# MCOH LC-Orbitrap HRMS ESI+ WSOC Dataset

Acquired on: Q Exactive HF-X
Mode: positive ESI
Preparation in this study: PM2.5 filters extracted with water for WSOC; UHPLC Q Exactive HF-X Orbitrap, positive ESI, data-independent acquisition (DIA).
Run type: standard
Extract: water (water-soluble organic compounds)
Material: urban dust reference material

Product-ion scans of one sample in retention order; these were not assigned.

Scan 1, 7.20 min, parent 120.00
#mz	INTENSITY (%)
55.055	26
56.050	28
58.065	44
60.045	100
60.081	16
70.065	39
79.059	16
80.054	18
82.060	15
82.073	17
83.068	15
84.087	20
91.059	16
95.065	19
96.049	33
96.073	16
97.079	36
98.979	15
109.076	23
110.060	30
111.092	37
113.107	16

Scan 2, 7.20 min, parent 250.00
#mz	INTENSITY (%)
53.039	33
59.061	100
65.039	51
77.041	27
79.059	26
80.054	43
84.087	85
86.042	29
91.059	50
93.062	34
94.069	77
95.053	28
98.979	43
105.046	23
115.054	42
120.081	49
130.065	38
134.096	27
138.055	63
152.071	50
177.139	29
202.086	26

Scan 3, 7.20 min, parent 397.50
#mz	INTENSITY (%)
53.039	6
56.050	7
59.061	100
65.039	7
67.054	7
68.050	7
70.065	9
79.059	11
80.054	10
84.088	12
85.046	6
86.042	20
91.059	13
94.069	8
95.054	6
96.049	7
102.094	22
103.064	7
115.054	8
123.117	6
130.065	8
144.081	7

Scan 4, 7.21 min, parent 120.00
#mz	INTENSITY (%)
55.055	28
56.050	26
58.065	38
59.073	15
60.045	100
60.081	15
70.065	35
72.081	14
79.059	14
80.054	15
82.060	16
82.073	17
84.087	20
91.059	13
95.065	21
96.049	30
96.072	16
97.079	36
98.979	15
109.076	21
110.060	26
111.092	33

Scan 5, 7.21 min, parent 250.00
#mz	INTENSITY (%)
53.039	33
59.061	100
65.039	42
77.041	23
79.059	24
80.054	40
82.073	20
84.087	79
86.042	29
91.059	40
93.062	31
94.069	67
95.053	25
98.979	37
115.054	33
120.081	44
130.065	35
134.096	27
138.055	63
152.071	45
177.139	24
202.086	25

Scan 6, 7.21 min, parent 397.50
#mz	INTENSITY (%)
53.039	6
55.055	5
56.050	6
59.061	100
65.039	6
67.054	7
68.050	7
70.065	9
79.059	11
80.054	10
84.087	10
85.046	6
86.042	19
91.059	13
94.069	7
95.053	7
96.049	7
102.094	15
103.064	6
115.054	8
130.065	7
144.081	7

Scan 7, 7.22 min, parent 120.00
#mz	INTENSITY (%)
55.055	26
56.050	28
58.065	39
59.073	15
60.045	100
60.081	16
70.065	37
79.059	15
80.054	17
82.060	17
82.073	18
83.068	15
84.087	17
91.059	14
95.065	22
96.049	32
96.073	17
97.079	38
98.979	15
109.076	23
110.060	29
111.092	37

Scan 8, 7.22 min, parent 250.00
#mz	INTENSITY (%)
53.039	35
59.061	100
65.039	49
77.041	25
79.059	26
80.054	46
84.087	85
86.042	27
91.059	45
93.062	34
94.069	70
95.053	27
98.979	40
105.046	22
115.054	39
120.081	45
130.065	38
134.096	27
138.055	60
152.071	48
177.139	25
202.086	27

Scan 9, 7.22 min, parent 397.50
#mz	INTENSITY (%)
53.039	7
55.055	5
56.050	6
59.061	100
65.039	6
67.054	7
68.050	7
70.065	9
79.059	11
80.054	9
82.073	6
84.087	10
85.046	6
86.042	18
91.059	13
94.069	7
95.053	6
96.049	6
102.094	10
115.054	8
130.065	7
144.081	7

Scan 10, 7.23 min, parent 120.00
#mz	INTENSITY (%)
55.055	28
56.050	27
58.065	42
59.073	16
60.045	100
60.081	16
70.065	40
79.059	16
80.054	18
82.060	16
82.073	18
84.087	20
86.103	15
91.059	15
95.065	21
96.049	34
96.072	17
97.079	38
98.979	18
109.076	21
110.060	31
111.092	37

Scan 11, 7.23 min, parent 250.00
#mz	INTENSITY (%)
53.039	33
59.061	100
65.039	44
77.041	24
79.059	23
80.054	41
84.087	77
86.042	28
91.059	39
93.062	29
94.069	71
95.053	27
98.979	39
108.082	24
115.054	35
120.081	48
130.065	38
134.096	29
138.055	64
152.070	51
177.139	27
202.086	30

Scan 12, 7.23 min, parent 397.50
#mz	INTENSITY (%)
53.039	6
55.055	6
56.050	6
59.061	100
65.039	6
67.054	6
68.050	7
70.065	10
79.059	10
80.054	9
84.087	10
85.046	6
86.042	18
91.059	13
94.069	7
95.053	7
96.049	6
102.094	7
103.064	6
115.054	8
130.065	7
144.081	7
